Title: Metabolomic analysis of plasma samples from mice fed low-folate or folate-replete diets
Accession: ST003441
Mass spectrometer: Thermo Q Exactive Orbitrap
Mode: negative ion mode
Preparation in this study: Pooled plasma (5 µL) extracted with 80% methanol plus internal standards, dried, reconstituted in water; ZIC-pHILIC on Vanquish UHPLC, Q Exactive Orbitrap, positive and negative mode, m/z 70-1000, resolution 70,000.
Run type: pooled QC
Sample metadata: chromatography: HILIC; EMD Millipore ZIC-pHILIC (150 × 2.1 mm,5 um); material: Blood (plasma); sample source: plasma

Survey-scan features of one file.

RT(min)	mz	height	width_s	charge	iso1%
3.15	181.062	1.6e4	21	-	-
3.17	203.998	1.0e5	11	-	-
3.17	187.117	6.9e4	25	-	-
3.17	151.052	3.3e4	24	-	-
3.17	263.060	1.6e4	17	-	-
3.17	180.103	1.5e4	15	-	-
3.19	321.148	3.3e4	23	-	-
3.19	253.145	2.2e4	63	-	-
3.21	125.900	7.9e4	31	-	-
3.21	327.073	2.4e4	24	-	-
3.23	218.046	3.5e4	17	-	-
3.23	260.151	2.5e4	27	-	-
3.23	418.848	2.0e4	57	-	-
3.23	133.066	1.9e4	136	-	-
3.23	377.984	1.8e4	93	-	-
3.23	196.904	1.6e4	30	-	-
3.25	254.907	2.3e4	155	-	-
3.25	562.815	2.1e4	129	-	-
3.25	107.050	1.8e4	34	-	-
3.25	311.902	1.8e4	77	-	-
3.27	176.039	4.0e4	23	-	-
3.27	360.889	2.7e4	176	-	-
3.27	186.078	1.8e4	19	-	-
3.29	144.067	5.2e4	24	-	-
3.29	174.963	1.7e4	72	-	-
3.29	167.072	1.7e4	74	-	-
3.29	116.072	1.6e4	6	-	-
3.31	414.848	1.7e4	34	-	-
3.31	489.068	1.6e4	69	-	-
3.33	299.914	3.9e4	254	-	-
3.33	227.104	2.0e4	30	-	-
3.33	118.051	1.9e4	57	-	-
3.33	197.155	1.6e4	48	-	-
3.33	143.916	1.6e4	34	-	-
3.35	204.982	3.8e4	12	-	-
3.35	114.902	1.7e4	43	-	-
3.35	282.901	1.6e4	30	-	-
3.37	188.003	1.3e5	10	-	-
3.37	294.889	1.8e4	66	-	-
3.39	468.144	1.7e4	17	-	-
